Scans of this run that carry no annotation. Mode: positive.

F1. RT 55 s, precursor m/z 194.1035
84.9413	12
97.0565	8
107.0320	78
118.9101	7
132.8917	11
135.0283	100
136.0259	8
150.9434	9
154.9636	7
168.9084	7
170.9163	14
170.9623	7
178.9095	7
194.1071	7

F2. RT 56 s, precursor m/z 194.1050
82.9110	7
84.9390	9
107.0309	39
109.9283	8
128.9219	8
132.9043	9
135.0292	100
136.0307	13
137.0332	10
138.9435	7
150.9289	6
163.0251	7
168.9157	8
168.9444	7

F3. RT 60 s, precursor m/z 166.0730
80.9270	8
84.9397	100
103.0367	29
103.9745	11
116.9149	11
118.9253	10
120.0643	38
139.1042	14

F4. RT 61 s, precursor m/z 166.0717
77.0181	9
82.9192	4
84.9398	100
102.0306	7
103.0360	18
104.0390	5
107.9302	4
109.0452	5
118.8873	5
120.0631	51
121.0672	5
125.9684	4
126.9331	5
149.0915	5

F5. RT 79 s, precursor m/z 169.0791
79.0338	8
84.9395	100
96.0251	8
102.9520	9
105.9440	11
111.0359	11
117.9133	7
120.9664	8
124.0543	4
129.9597	7
134.0438	6
140.9478	10

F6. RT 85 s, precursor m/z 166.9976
80.9266	12
84.9398	100
85.9427	5
91.0388	8
103.0356	7
109.0212	8
110.0634	5
116.9481	6
120.0628	24
120.9660	5
124.9972	7
125.9691	8
136.9746	7
139.1041	8

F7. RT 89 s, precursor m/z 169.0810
84.9399	100
88.9312	20
88.9598	7
90.8897	9
98.9359	8
120.9630	12
122.9533	7
124.0731	13
126.0358	10
139.1102	8
162.8968	10

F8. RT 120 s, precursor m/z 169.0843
79.0335	9
82.9201	10
84.9393	100
92.9293	9
96.9197	8
98.9566	13
102.9527	12
123.0691	12
124.0366	9
127.0277	13
136.9206	11
139.0161	13
144.9431	11
156.9552	10

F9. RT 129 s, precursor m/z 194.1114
84.9433	14
90.9294	8
98.0393	15
107.0307	84
108.0619	9
121.0647	10
132.9796	10
135.0274	100
136.9159	13
140.9087	11
144.9051	8
158.9414	14
166.9247	9
173.0125	12

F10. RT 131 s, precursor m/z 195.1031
95.0294	10
95.0541	8
107.0299	45
108.0603	11
112.0093	8
129.9187	7
135.0287	100
136.0286	9
137.0806	6
140.9421	7
141.1199	7
141.9382	8
170.9341	8
183.8935	8

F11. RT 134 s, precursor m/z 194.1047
76.9838	7
82.9114	7
98.0409	7
101.9281	5
107.0311	16
108.0347	5
116.8957	10
135.0280	100
136.0294	18
136.9339	6
141.9624	10
150.8988	7
156.9404	7
168.9107	6

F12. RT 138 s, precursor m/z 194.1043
100.0576	2
105.0551	3
107.0305	67
108.0345	4
123.0727	3
131.9779	2
132.8959	3
135.0281	100
136.0324	7
137.0395	2
167.9106	2
168.9087	3
178.9104	4
194.1034	14

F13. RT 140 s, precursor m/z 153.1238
92.8821	7
96.0606	16
102.9477	4
105.0596	9
110.0532	10
115.9239	7
116.9120	8
119.0165	8
120.0355	9
125.0871	10
136.0557	9
151.0640	5
153.1239	100

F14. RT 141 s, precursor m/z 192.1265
80.9708	9
84.9390	8
91.0363	9
95.0322	7
103.0364	8
103.1344	5
107.0317	69
133.0481	9
134.0723	10
135.0284	100
136.0307	8
149.0044	12
149.9966	8
160.8960	8

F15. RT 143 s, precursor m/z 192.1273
80.9231	5
89.9756	9
92.8822	6
95.0668	8
105.0531	27
107.0306	56
128.9206	6
135.0269	100
136.0144	9
136.9071	4

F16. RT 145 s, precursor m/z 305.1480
83.0439	12
84.9384	10
86.0796	10
95.0419	10
98.9526	8
118.9833	9
179.8622	10
180.9315	8
223.9239	10
239.0237	9
251.9041	9
273.0718	11
276.8736	8
305.1488	100

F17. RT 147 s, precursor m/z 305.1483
84.9435	77
115.0359	55
133.9952	74
145.0047	53
172.8870	56
182.8714	63
209.0467	53
213.9440	82
224.9302	68
238.9189	53
240.8763	66
260.9195	89
282.9099	100
292.9096	52

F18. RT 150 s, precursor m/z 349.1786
84.0601	8
99.9266	8
100.9533	15
110.0516	9
150.9268	8
167.9940	8
176.0191	8
176.1068	7
197.0326	7
241.8997	8
262.2066	9
268.1685	8
286.8764	9
349.1753	100

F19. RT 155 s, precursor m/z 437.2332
106.9417	9
115.9473	10
119.0251	6
134.9966	6
193.0431	7
246.9191	7
247.1614	8
270.3275	7
275.9068	7
282.1010	6
291.8825	9
336.8848	7
340.8917	6
437.2306	100

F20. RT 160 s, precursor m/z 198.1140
76.9058	11
85.9257	10
91.0357	100
95.0601	11
97.9474	10
100.0586	13
116.9664	9
124.0947	31
140.9441	17
156.9560	12
165.0935	13
175.0389	14
176.9680	12
194.9769	10

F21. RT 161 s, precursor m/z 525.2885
84.9382	7
166.0822	8
243.9913	8
273.1620	11
292.0016	7
297.1832	5
350.8923	6
373.6500	10
406.8882	5
423.1591	8
434.8312	7
443.0200	6
452.6968	7
525.2849	100

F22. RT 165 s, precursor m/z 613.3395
157.0948	14
210.0351	9
227.1053	9
285.1441	10
324.8921	9
340.8200	14
343.9688	13
386.2175	12
405.2486	11
416.8145	9
426.2253	11
433.2325	15
455.2363	10
613.3417	100

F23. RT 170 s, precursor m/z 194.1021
80.0334	7
81.9386	6
105.0486	7
107.0302	42
108.0365	13
123.0614	7
135.0283	100
136.0298	7
165.0130	8
175.0132	4

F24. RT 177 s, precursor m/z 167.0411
80.0282	7
84.9408	100
88.8899	6
93.0515	10
102.9524	12
103.0273	6
113.9452	4
118.9285	6
120.0629	21
124.0695	7
132.9990	11
149.0561	12
152.9693	5
160.9928	6

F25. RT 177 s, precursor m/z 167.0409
84.9397	100
90.8840	6
93.0522	11
98.9342	5
102.9543	24
103.0342	6
105.0249	6
108.9718	9
120.0623	30
121.0112	6
124.0681	5
139.0179	6
151.0100	22
152.0125	8

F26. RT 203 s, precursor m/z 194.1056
84.9384	16
107.0310	100
120.9189	5
124.0024	6
127.9852	5
130.9169	6
134.9056	6
135.0287	80
136.0312	5
136.9067	8
150.9077	5
154.9321	6
174.9571	6
194.1027	8

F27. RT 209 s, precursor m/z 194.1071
84.9391	9
97.9708	7
105.0530	7
106.9988	7
107.0314	85
108.9350	4
135.0272	100
136.0281	8
147.0371	8
152.9397	7
172.9948	9
194.1069	26

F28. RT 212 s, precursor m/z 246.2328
88.0556	28
91.0336	6
99.0439	3
102.0748	7
106.0674	13
120.0622	6
141.9648	3
156.9617	4
158.9129	5
184.1908	7
202.2012	5
228.2216	19
244.1306	3
246.2331	100

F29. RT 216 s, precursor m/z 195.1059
89.9441	10
107.0306	100
109.9922	9
124.0984	15
125.0489	14
133.9615	13
134.9468	9
135.0264	62
136.0298	23
136.9161	18
136.9411	13
140.0370	9
154.0569	10
193.0588	15

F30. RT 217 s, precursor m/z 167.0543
84.9399	100
85.9410	11
120.0614	5
121.0840	10
124.0095	15
137.0558	7
137.9699	11
140.1136	8
156.9469	10

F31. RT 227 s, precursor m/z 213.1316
84.9410	100
98.0402	11
99.9144	10
105.9987	10
133.0462	14
135.0668	17
138.9892	14
140.1276	10
151.9262	11
154.0625	11
187.1111	13
196.9046	11
211.1352	31
213.1294	10

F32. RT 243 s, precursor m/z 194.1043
79.0344	7
84.9395	7
99.0000	8
103.8900	5
107.0314	92
112.9734	5
117.0510	7
126.9533	8
133.0498	4
135.0283	100
136.0281	29
145.9268	5
181.9884	9

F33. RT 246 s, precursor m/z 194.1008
76.9062	7
77.0194	8
105.0513	7
107.0309	32
107.9420	4
108.0344	7
122.0037	6
130.0495	6
135.0285	100
136.0315	15
140.9306	6
149.0904	7
149.9513	9

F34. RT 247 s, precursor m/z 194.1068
105.0274	5
105.0502	8
107.0320	100
108.0336	8
117.0157	7
135.0292	75
136.0354	6
153.9488	7
161.9415	5
194.1054	14

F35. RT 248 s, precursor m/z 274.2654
84.9404	10
88.0554	13
98.9706	6
106.0697	16
118.9928	7
152.9566	7
167.0656	10
170.9439	7
174.8781	9
225.1236	7
229.0740	7
256.2596	21
270.9423	7
274.2660	100

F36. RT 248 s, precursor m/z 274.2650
85.0817	1
88.0559	19
99.9674	1
102.0733	8
106.0683	13
107.0727	3
179.9854	1
212.2266	1
228.2211	1
230.2380	3
231.2418	2
256.2538	15
257.2566	7
274.2647	100

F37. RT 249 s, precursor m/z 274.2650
85.0808	1
88.0566	19
89.0602	1
102.0730	6
106.0685	19
107.0718	1
212.2257	3
230.2374	5
256.2538	20
257.2555	2
274.2650	100

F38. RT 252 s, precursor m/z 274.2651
85.0805	2
88.0561	17
98.0430	1
102.0734	6
106.0685	22
114.9299	1
211.0289	1
212.2315	1
212.9531	1
229.0421	1
230.2379	3
256.2524	20
257.2574	5
274.2648	100

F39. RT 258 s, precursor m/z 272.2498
86.0407	15
88.0557	27
100.0565	24
102.0745	8
106.0677	19
136.9942	5
174.8935	5
192.9232	5
195.1237	5
212.2317	10
226.2424	5
254.2380	100
255.2465	7
256.2595	8

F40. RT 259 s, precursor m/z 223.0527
101.9319	17
110.0538	21
112.9409	23
128.9679	16
143.0435	18
160.0139	18
162.0525	15
164.9774	17
167.9835	15
188.9520	16
190.9911	51
192.8905	20
207.0219	100
208.9993	53

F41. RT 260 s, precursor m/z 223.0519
93.0506	8
94.0180	11
101.9314	12
118.0234	10
119.9452	9
127.0736	9
167.9229	9
176.9676	10
178.0525	11
190.9883	59
207.0202	100
208.0249	11
208.9994	75
209.9948	13

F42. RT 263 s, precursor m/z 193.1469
77.0169	9
78.9773	8
80.0356	7
102.9278	8
107.0311	100
116.9800	7
118.0229	6
125.9691	6
129.9176	7
133.9740	11
135.0268	89
145.0186	7
160.9078	7
188.9115	7

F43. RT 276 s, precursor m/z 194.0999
79.0313	5
97.9727	7
102.9882	6
107.0315	73
107.0651	5
133.0539	7
135.0281	100
136.0341	20
137.1238	6
148.0478	6
153.9665	7
163.9821	6
168.9339	9
169.1170	8

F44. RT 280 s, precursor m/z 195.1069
79.0356	10
100.0041	8
105.0257	9
107.0321	83
135.0273	100
137.0347	5
137.0552	9
139.0568	8
158.0309	12
161.8933	7
161.9465	15
174.9589	10
185.0626	8
188.9129	11

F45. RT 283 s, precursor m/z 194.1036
107.0306	50
108.0355	4
116.9796	11
119.0336	6
124.0966	5
133.9423	6
135.0279	100
136.0322	16
152.0830	8
166.8488	4
169.9997	5
182.9188	8
194.1015	11

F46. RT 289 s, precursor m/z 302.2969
84.9443	10
88.0549	32
90.9555	9
102.0743	8
106.0679	11
122.0029	9
158.9109	8
188.8896	10
232.9138	8
264.8329	8
276.0460	8
283.1574	8
284.2883	8
302.2981	100

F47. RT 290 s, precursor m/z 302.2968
88.0581	29
89.0589	5
102.0738	5
106.0688	6
138.9318	5
153.1249	5
176.0313	5
213.0422	5
240.2556	4
242.0956	7
250.0711	5
284.2828	10
285.2987	7
302.2982	100

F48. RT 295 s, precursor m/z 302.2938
88.0564	8
99.0674	10
102.0734	13
106.0654	12
155.0221	6
239.0779	7
240.2360	6
248.8817	6
252.8948	6
258.2621	6
266.2747	5
285.2863	11
285.9919	8
302.2974	100

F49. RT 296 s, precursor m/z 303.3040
88.0559	100
90.9537	22
106.0680	96
134.9089	22
156.1604	27
172.1015	26
192.9050	31
210.8693	26
230.9577	27
243.0126	25
256.8964	22
284.2884	38
290.8784	24
303.3079	49

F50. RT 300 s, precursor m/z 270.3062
102.1094	7
110.9564	8
114.9031	7
124.0674	10
126.9925	6
144.9764	8
150.8801	7
165.1123	7
178.9149	9
186.2108	100
198.1209	8
215.0686	11
234.9234	6
270.3075	80

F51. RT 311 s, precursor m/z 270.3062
79.0451	2
87.9360	1
102.1074	7
109.0840	1
131.9604	2
143.0978	2
169.0225	1
170.0213	1
184.1915	4
186.2083	28
187.2112	6
199.0124	1
238.9198	1
270.3067	100

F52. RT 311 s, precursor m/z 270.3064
83.0635	1
85.0815	1
102.1097	2
114.1096	1
141.8421	1
174.8893	1
184.1915	4
186.2080	29
187.2161	2
200.9518	1
206.9171	2
217.2210	1
267.9004	1
270.3061	100

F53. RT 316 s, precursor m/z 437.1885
128.9367	28
136.8987	8
142.9484	9
153.0779	11
180.9241	8
180.9500	8
207.9795	8
234.9150	10
247.1112	11
251.1196	15
325.0653	9
344.9149	9
346.2253	11
437.1896	100

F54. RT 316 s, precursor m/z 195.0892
95.0322	33
103.0070	11
107.0302	100
112.9757	10
121.0142	8
130.1159	5
135.0263	99
136.0316	9
149.0500	11

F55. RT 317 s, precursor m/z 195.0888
95.0313	20
107.0312	47
108.0354	10
111.0237	15
121.0110	16
121.0795	9
135.0286	100
135.1319	9
136.0317	18
137.0452	9
143.9813	12
149.0480	18
154.0554	8
174.9565	9

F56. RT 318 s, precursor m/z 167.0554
83.0472	7
83.9544	7
84.9393	100
95.0288	5
102.9526	17
103.0370	10
105.0257	8
107.0392	8
120.0659	21
122.0134	9
123.0613	8
138.9775	9
153.0492	8
167.0577	9

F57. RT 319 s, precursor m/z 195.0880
77.0193	11
86.9567	8
95.0310	30
107.0328	64
116.9811	7
120.8843	6
121.0102	35
135.0054	8
135.0294	100
136.0303	10
137.0382	7
139.0062	7
149.0487	12
167.0551	9

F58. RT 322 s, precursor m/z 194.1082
77.0161	8
93.0300	14
95.0305	30
95.0512	9
98.0444	8
99.0444	8
107.0315	77
116.9926	10
118.0285	8
121.0152	14
135.0272	100
136.0320	9
165.9758	9
168.0576	9

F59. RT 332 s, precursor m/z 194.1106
95.0288	4
98.0428	6
107.0320	54
108.0333	8
122.0816	6
135.0280	100
136.0331	14
137.0558	5
148.0106	7
150.0661	5
151.0618	8
167.0557	6

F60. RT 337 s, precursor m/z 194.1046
84.9192	7
89.0206	9
98.0431	14
107.0162	8
107.0321	41
135.0274	100
135.9319	7
136.0325	7
137.1474	4
150.0188	9
150.0485	6
184.9518	6
188.9122	9
194.1035	13

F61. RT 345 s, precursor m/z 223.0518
84.9407	13
93.0400	15
140.9446	14
170.9871	18
179.1013	10
189.0035	10
190.0813	21
190.9924	56
207.0231	44
208.0246	19
209.0047	100
209.9337	14

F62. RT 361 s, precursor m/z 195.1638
79.0327	12
83.0288	4
84.9392	5
91.0352	12
104.9349	6
107.0313	58
108.0367	6
124.0721	5
124.0945	5
135.0279	100
136.0333	10
139.0965	10
149.0958	5
155.0000	4

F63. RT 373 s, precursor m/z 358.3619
76.9852	17
80.9267	9
90.9572	27
98.9759	9
108.0105	8
126.0624	9
133.0548	17
149.0444	9
182.9522	13
223.9189	8
251.1983	12
314.3271	8
340.3481	15
358.3629	100

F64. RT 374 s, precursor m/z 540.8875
142.9504	10
158.9493	24
162.0012	14
200.9396	100
211.0958	12
236.9142	11
286.8715	11
289.1090	9
289.8373	9
297.0022	9
315.1842	10
332.2235	11
344.9727	8
538.1832	9

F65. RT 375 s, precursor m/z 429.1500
90.9583	100
128.9359	8
147.0992	8
158.9316	7
158.9496	13
163.0866	8
173.0491	10
226.9464	6
256.2411	7
309.2679	5
324.3180	10
363.2648	5
413.2880	6
427.3026	5

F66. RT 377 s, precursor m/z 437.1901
120.0683	11
131.0746	17
140.9562	14
152.0942	13
162.9265	12
172.9406	9
176.9757	13
179.0032	13
184.8753	12
300.1484	11
387.2123	13
389.1570	9
392.2245	10
437.1927	100

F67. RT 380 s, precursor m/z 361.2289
90.9576	28
95.0652	2
161.0817	2
164.9241	3
226.9469	5
230.0781	3
248.1002	2
250.1008	3
265.0369	3
293.1302	4
358.3305	3
361.2278	100

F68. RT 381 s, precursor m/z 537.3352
128.9370	7
155.0270	4
158.9445	6
200.9362	12
202.9798	4
262.9048	4
264.9709	6
285.0727	4
311.2918	4
363.1891	4
365.1739	4
406.2065	3
419.1781	4
537.3398	100

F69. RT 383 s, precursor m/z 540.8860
130.0477	7
137.0439	9
158.9510	10
200.9409	100
230.2403	8
237.0977	7
271.1362	11
284.2793	6
311.2910	6
312.1096	6
321.1078	7
537.3384	18
538.3472	26
539.3452	10

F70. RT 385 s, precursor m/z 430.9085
90.9570	100
92.9626	10
140.9503	8
158.9488	77
159.9507	9
192.1228	9
226.9343	24
231.9659	7
257.0697	8
311.2914	32
316.1382	10
377.2464	10
428.4091	9
429.3229	14

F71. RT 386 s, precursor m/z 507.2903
90.9536	10
128.9358	16
158.9478	13
246.1327	8
304.8301	8
317.2119	10
359.2246	14
380.3399	8
395.1650	9
403.2396	16
437.1835	21
465.2573	8
504.3651	11
507.2895	100

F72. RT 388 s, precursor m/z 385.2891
128.9393	12
185.8805	4
213.0963	3
240.2138	5
290.2085	5
317.1142	4
324.3145	3
345.2013	5
383.2748	8
383.4182	3
385.2847	100

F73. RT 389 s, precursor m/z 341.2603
86.0395	8
97.0427	10
125.0789	8
196.1632	9
274.1395	10
279.2560	7
339.2978	11
341.2608	100

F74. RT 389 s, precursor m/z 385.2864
93.0502	8
115.0581	7
149.0303	7
151.0053	6
184.8757	16
223.0516	16
224.8657	6
224.9924	6
225.0377	28
265.0089	5
268.9655	6
299.0519	42
369.1875	9
385.2863	100

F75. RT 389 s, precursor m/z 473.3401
91.0370	8
128.9356	5
137.0372	3
156.9309	3
200.9431	23
203.0154	6
211.0245	5
231.0711	4
326.7921	5
358.8584	4
416.2786	5
453.1194	8
471.3276	3
473.3434	100

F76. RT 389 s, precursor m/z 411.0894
90.9573	17
94.0057	7
122.0452	11
123.0637	8
133.0913	10
137.0625	6
147.0999	7
182.1391	5
266.1591	9
271.1587	7
281.2420	10
302.1498	6
305.0742	6
411.0900	100

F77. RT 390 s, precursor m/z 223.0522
97.0586	19
132.9422	22
135.0268	23
178.1450	17
178.9892	18
190.9863	73
192.9722	18
194.9809	17
199.1690	28
207.0197	100
208.0246	30
208.9984	89
209.9998	23
216.9208	21

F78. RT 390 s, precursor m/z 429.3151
90.9564	35
136.9801	5
137.0436	4
158.9513	32
184.1564	3
184.8727	4
191.1311	5
226.9426	3
228.1646	4
311.2948	3
324.3264	6
426.3659	4
427.2969	12
429.3145	100

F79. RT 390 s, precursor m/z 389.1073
149.0300	16
167.0432	9
169.0219	7
207.0198	25
208.0190	12
223.0522	55
225.0318	100
226.0317	26
227.0265	11
281.0419	19
299.0521	57
300.0542	8
301.0525	8
386.2943	9

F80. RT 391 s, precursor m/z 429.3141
90.9576	17
132.9739	2
154.9689	2
158.9515	28
181.0685	2
181.1628	3
195.0566	3
226.9397	4
272.9474	2
297.1261	3
324.3280	2
348.2625	3
427.3045	4
429.3138	100

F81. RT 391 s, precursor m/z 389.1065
149.0285	16
184.8749	7
207.0206	32
223.0519	38
224.0512	15
225.0312	100
226.0291	22
281.0398	19
282.0475	7
283.0201	7
299.0540	47
300.0539	7
301.0516	7
386.2869	12

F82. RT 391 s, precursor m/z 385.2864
167.0402	3
184.8756	3
207.0189	18
208.9851	3
215.1283	4
223.0527	24
225.0311	51
281.0445	7
282.0421	3
299.0544	34
315.1828	4
338.2603	4
383.2069	4
385.2880	100

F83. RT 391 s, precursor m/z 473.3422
132.9743	4
139.0454	6
184.8803	7
200.9434	33
250.1681	6
403.1178	4
413.2667	5
415.2957	5
471.1266	4
471.2432	4
471.2939	5
471.3264	12
471.3634	5
473.3428	100

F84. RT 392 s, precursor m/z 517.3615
107.9501	56
128.9368	100
200.9159	41
205.1035	56
224.8668	44
229.2239	63
246.9662	61
259.0259	61
259.1533	52
312.9796	56
315.1561	51
337.1588	52
347.1148	49
437.2647	39

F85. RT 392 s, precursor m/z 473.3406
109.0461	5
179.0906	3
200.9397	18
218.9351	5
228.2237	4
254.8798	4
257.1681	5
288.2574	6
299.0766	4
329.1390	6
415.2856	6
435.2143	5
437.2480	4
473.3434	100

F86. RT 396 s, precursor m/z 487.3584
80.9248	6
90.9568	13
102.0743	8
227.1876	8
228.2211	11
234.9276	7
256.2565	6
283.2596	11
284.2886	7
434.8869	7
484.4785	8
485.3455	16
485.4075	8
487.3592	100

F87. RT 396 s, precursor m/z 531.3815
90.9566	26
140.0486	10
144.9113	8
200.9382	13
219.1647	8
252.8698	11
256.2479	11
264.9275	10
283.2267	10
304.8478	8
393.2026	8
497.3102	10
529.3791	12
531.3857	100

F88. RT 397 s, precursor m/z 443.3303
98.0511	4
128.9371	15
168.0652	5
175.0212	8
184.8788	9
185.0748	9
246.0268	5
255.2176	4
327.1931	6
364.2469	4
394.2179	5
395.4242	4
441.3161	7
443.3285	100

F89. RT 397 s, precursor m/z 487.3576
90.9556	7
128.9367	7
212.2369	7
216.9118	9
228.2223	43
229.2224	14
255.2211	21
256.2522	20
257.2579	9
283.2548	34
284.2577	14
484.4702	13
485.4765	6
487.3599	100

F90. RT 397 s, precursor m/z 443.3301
172.0118	3
184.1907	2
184.8724	2
185.8721	2
216.9068	2
223.0838	1
262.0820	2
302.8391	1
311.0023	2
312.2946	1
352.1162	2
367.1976	2
441.3094	4
443.3288	100

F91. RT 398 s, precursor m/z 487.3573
88.0561	5
158.9484	4
228.2216	26
228.2541	3
229.2252	4
255.2180	4
256.2543	4
283.2574	24
284.2589	4
312.2927	4
484.4610	4
485.3344	6
485.4807	9
487.3558	100

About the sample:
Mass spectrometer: maXis
Study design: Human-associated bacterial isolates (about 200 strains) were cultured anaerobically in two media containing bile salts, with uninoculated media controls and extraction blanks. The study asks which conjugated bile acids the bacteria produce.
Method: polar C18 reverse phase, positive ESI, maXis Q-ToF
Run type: blank
Study: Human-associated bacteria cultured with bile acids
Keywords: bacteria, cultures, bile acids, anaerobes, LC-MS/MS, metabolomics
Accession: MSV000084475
